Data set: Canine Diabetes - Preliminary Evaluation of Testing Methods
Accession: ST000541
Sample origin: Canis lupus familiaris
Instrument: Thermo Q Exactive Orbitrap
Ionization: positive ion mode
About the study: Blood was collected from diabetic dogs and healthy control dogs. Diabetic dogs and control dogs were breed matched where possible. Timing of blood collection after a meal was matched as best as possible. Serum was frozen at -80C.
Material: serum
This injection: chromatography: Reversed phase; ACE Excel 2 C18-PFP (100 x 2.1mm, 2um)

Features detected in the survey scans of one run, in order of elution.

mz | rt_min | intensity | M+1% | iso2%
314.0864 | 7.65 | 2.0e5 | - | -
138.0546 | 7.65 | 8.9e5 | - | -
120.0442 | 7.65 | 6.2e5 | - | -
175.1073 | 7.65 | 3.5e5 | - | -
132.1018 | 7.65 | 2.7e5 | - | -
215.1247 | 7.66 | 3.4e5 | - | -
88.0232 | 7.66 | 2.9e5 | - | -
125.0595 | 7.66 | 1.8e5 | - | -
88.0756 | 7.67 | 2.7e5 | - | -
83.5168 | 7.67 | 1.9e5 | - | -
98.9841 | 7.68 | 2.7e5 | - | -
124.0755 | 7.68 | 2.7e5 | - | -
89.5066 | 7.69 | 1.1e6 | - | -
111.5218 | 7.69 | 1.9e5 | - | -
204.1226 | 7.69 | 2.5e5 | - | -
226.1043 | 7.70 | 5.5e5 | 9 | -
264.1416 | 7.70 | 3.5e5 | 17 | -
144.1016 | 7.70 | 2.0e5 | - | -
132.0033 | 7.70 | 1.8e5 | - | -
185.1280 | 7.70 | 7.2e5 | 9 | -
388.2530 | 7.70 | 8.9e5 | 19 | 3
99.0138 | 7.70 | 3.0e5 | - | -
393.2083 | 7.70 | 2.2e5 | 22 | -
152.5336 | 7.71 | 3.1e5 | - | -
243.1822 | 7.72 | 3.5e5 | 29 | -
102.0063 | 7.73 | 2.1e5 | - | -
83.5168 | 7.73 | 2.0e5 | - | -
89.5067 | 7.73 | 1.1e6 | - | -
296.1483 | 7.74 | 7.6e5 | 17 | -
111.1166 | 7.74 | 4.0e5 | 10 | -
174.1121 | 7.74 | 6.9e5 | 9 | -
251.1019 | 7.74 | 2.7e5 | 18 | 5
295.1281 | 7.75 | 1.0e6 | 15 | 3
88.0757 | 7.75 | 2.4e5 | - | -
89.5066 | 7.76 | 1.1e6 | - | -
294.0997 | 7.76 | 1.9e5 | - | -
227.1382 | 7.77 | 3.5e5 | 11 | -
226.1043 | 7.77 | 3.1e5 | 12 | -
83.5168 | 7.77 | 2.1e5 | - | -
289.1617 | 7.77 | 1.7e5 | - | -
89.5066 | 7.77 | 1.1e6 | - | -
82.0221 | 7.79 | 5.0e5 | - | -
83.5168 | 7.79 | 1.9e5 | - | -
186.9558 | 7.79 | 2.4e5 | - | -
91.0242 | 7.80 | 2.6e5 | - | -
279.6854 | 7.80 | 1.9e5 | 51 | -
158.0960 | 7.81 | 6.0e5 | 15 | -
90.5067 | 7.81 | 1.7e5 | - | -
83.5168 | 7.81 | 1.8e5 | - | -
130.1588 | 7.82 | 1.3e6 | 8 | -
88.0756 | 7.82 | 2.5e5 | - | -
175.1073 | 7.82 | 8.1e5 | 7 | -
132.1016 | 7.82 | 5.9e5 | 6 | -
148.0570 | 7.82 | 2.0e5 | - | -
92.5222 | 7.83 | 5.0e5 | - | -
88.0756 | 7.84 | 2.9e5 | - | -
127.0752 | 7.84 | 2.3e5 | - | -
244.1537 | 7.84 | 3.3e5 | 13 | -
216.1013 | 7.85 | 7.2e5 | 20 | -
432.2795 | 7.85 | 6.4e5 | 19 | -
141.0438 | 7.85 | 1.7e5 | - | -
267.1195 | 7.86 | 2.5e5 | - | -
171.9925 | 7.87 | 6.5e5 | - | -
82.0221 | 7.87 | 5.1e5 | - | -
169.0856 | 7.87 | 2.5e5 | - | -
209.0780 | 7.87 | 2.7e5 | 11 | -
204.0652 | 7.87 | 2.2e5 | - | -
190.1434 | 7.88 | 3.5e5 | 10 | -
160.0965 | 7.88 | 2.9e5 | - | -
180.0698 | 7.88 | 1.2e6 | 14 | -
168.5619 | 7.88 | 1.8e5 | - | -
79.0178 | 7.89 | 4.6e5 | - | -
90.5068 | 7.90 | 1.7e5 | - | -
183.1012 | 7.90 | 1.7e5 | - | -
95.0438 | 7.90 | 2.1e5 | - | -
89.5067 | 7.92 | 1.1e6 | - | -
208.0598 | 7.92 | 6.2e5 | 12 | -
164.5336 | 7.92 | 2.7e5 | - | -
245.1853 | 7.92 | 1.3e6 | 13 | -
168.1128 | 7.92 | 4.6e5 | 8 | -
219.1123 | 7.92 | 2.1e5 | - | -
216.1377 | 7.94 | 9.4e5 | 15 | -
180.0648 | 7.94 | 3.1e5 | 10 | -
83.5169 | 7.94 | 1.9e5 | - | -
82.0221 | 7.94 | 5.4e5 | - | -
83.5168 | 7.95 | 1.9e5 | - | -
89.5066 | 7.96 | 1.1e6 | - | -
97.5144 | 7.96 | 3.2e5 | - | -
160.1328 | 7.96 | 3.2e5 | 13 | -
192.1048 | 7.96 | 4.2e5 | 9 | -
267.1196 | 7.97 | 2.3e5 | 12 | -
305.0945 | 7.98 | 1.6e5 | 21 | -
476.3057 | 7.98 | 4.2e5 | 22 | -
83.5168 | 7.99 | 1.9e5 | - | -
377.1445 | 7.99 | 3.8e5 | 22 | -
102.0071 | 8.00 | 2.2e5 | - | -
212.0734 | 8.01 | 4.9e5 | 10 | 6
136.1119 | 8.01 | 2.9e5 | 11 | -
89.5066 | 8.01 | 1.1e6 | - | -
79.0178 | 8.01 | 3.9e5 | - | -
267.1196 | 8.02 | 2.3e5 | - | -
83.5168 | 8.02 | 2.0e5 | - | -
155.1175 | 8.02 | 5.6e5 | 8 | -
181.0854 | 8.02 | 2.9e5 | 14 | -
279.1728 | 8.02 | 2.6e5 | 12 | -
262.1275 | 8.03 | 1.7e5 | - | -
99.0138 | 8.03 | 2.7e5 | - | -
89.5066 | 8.04 | 1.2e6 | - | -
278.1377 | 8.04 | 1.9e5 | 18 | -
97.9913 | 8.04 | 4.9e5 | - | -
88.0756 | 8.04 | 2.7e5 | - | -
168.0727 | 8.04 | 1.7e5 | - | -
128.1067 | 8.05 | 7.5e5 | 8 | -
249.4935 | 8.05 | 3.6e5 | - | -
156.1016 | 8.05 | 3.5e5 | 9 | -
132.1016 | 8.05 | 2.6e5 | - | -
147.5595 | 8.05 | 5.0e5 | - | -
303.1328 | 8.06 | 1.8e5 | 19 | -
83.5168 | 8.06 | 2.1e5 | - | -
243.1333 | 8.06 | 1.7e5 | - | -
79.0178 | 8.07 | 3.7e5 | - | -
149.0230 | 8.07 | 2.9e5 | - | -
90.5067 | 8.07 | 1.8e5 | - | -
77.9985 | 8.08 | 1.7e5 | - | -
275.1380 | 8.09 | 4.8e5 | 17 | -
245.1852 | 8.09 | 4.5e5 | 15 | -
269.1351 | 8.09 | 2.1e5 | - | -
83.5168 | 8.09 | 1.9e5 | - | -
306.0995 | 8.09 | 1.6e5 | - | -
140.5518 | 8.09 | 3.3e5 | - | -
114.0912 | 8.09 | 3.1e5 | 9 | -
160.0965 | 8.10 | 6.9e5 | 8 | -
520.3318 | 8.10 | 2.7e5 | 25 | -
161.0651 | 8.10 | 1.9e5 | - | -
249.2426 | 8.10 | 4.6e5 | - | -
146.0928 | 8.10 | 3.8e5 | 7 | -
316.2109 | 8.10 | 1.7e5 | - | -
171.0913 | 8.11 | 9.9e5 | 9 | -
173.1069 | 8.11 | 4.9e5 | - | -
79.0177 | 8.11 | 4.3e5 | - | -
169.0519 | 8.11 | 3.6e5 | 27 | -
74.0235 | 8.11 | 3.1e5 | 7 | -
189.5647 | 8.11 | 2.2e5 | - | -
169.0756 | 8.11 | 5.6e5 | - | -
90.5067 | 8.11 | 1.8e5 | - | -
89.5066 | 8.11 | 1.1e6 | - | -
329.1561 | 8.12 | 3.1e5 | 16 | -
219.1121 | 8.12 | 5.0e5 | - | -
102.0072 | 8.13 | 2.2e5 | - | -
100.0289 | 8.13 | 2.9e5 | - | -
88.0756 | 8.13 | 2.6e5 | - | -
442.2649 | 8.14 | 1.7e5 | 25 | -
89.5066 | 8.14 | 1.1e6 | - | -
79.0178 | 8.15 | 3.4e5 | - | -
166.0860 | 8.15 | 2.5e5 | 12 | -
89.5066 | 8.16 | 1.2e6 | - | -
82.0221 | 8.16 | 5.8e5 | - | -
173.0297 | 8.16 | 5.3e5 | 7 | -
195.1123 | 8.16 | 2.1e5 | - | -
83.5168 | 8.16 | 2.1e5 | - | -
90.5066 | 8.16 | 1.7e5 | - | -
102.0060 | 8.17 | 2.5e5 | - | -
211.1434 | 8.17 | 3.8e5 | - | -
152.0702 | 8.17 | 1.7e5 | - | -
239.1381 | 8.18 | 2.4e5 | 14 | -
99.0138 | 8.19 | 2.6e5 | - | -
79.0177 | 8.19 | 3.6e5 | - | -
90.5067 | 8.20 | 1.9e5 | - | -
83.5168 | 8.20 | 1.8e5 | - | -
267.1194 | 8.20 | 2.8e5 | - | -
147.0305 | 8.20 | 1.9e5 | - | -
564.3577 | 8.20 | 1.8e5 | 29 | -
199.9870 | 8.21 | 8.0e5 | - | -
295.1501 | 8.21 | 3.5e5 | 15 | 10
234.0576 | 8.21 | 2.3e5 | - | -
211.0938 | 8.22 | 2.1e5 | - | -
211.1435 | 8.23 | 6.3e5 | 11 | -
132.1016 | 8.23 | 1.3e6 | 6 | -
156.1016 | 8.23 | 1.2e6 | 8 | -
188.1276 | 8.23 | 7.4e5 | 10 | -
170.1172 | 8.23 | 6.9e5 | 9 | -
86.0963 | 8.23 | 3.2e5 | - | -
148.0614 | 8.23 | 2.6e5 | - | -
210.1096 | 8.23 | 2.5e5 | - | -
168.0728 | 8.24 | 8.4e5 | 15 | -
88.0756 | 8.24 | 2.8e5 | - | -
269.1352 | 8.24 | 2.2e5 | 18 | -
196.0940 | 8.24 | 1.8e5 | - | -
89.5066 | 8.24 | 1.2e6 | - | -
156.5648 | 8.24 | 2.8e5 | - | -
83.5168 | 8.24 | 2.2e5 | - | -
120.0555 | 8.25 | 1.7e5 | - | -
263.1383 | 8.25 | 7.5e5 | 15 | -
90.5066 | 8.26 | 1.9e5 | - | -
137.0308 | 8.27 | 6.7e5 | - | -
146.0359 | 8.27 | 3.6e5 | - | -
178.0571 | 8.27 | 2.9e5 | 17 | -
91.0537 | 8.27 | 2.0e5 | - | -
76.0392 | 8.27 | 1.9e5 | - | -
83.5168 | 8.28 | 1.7e5 | - | -
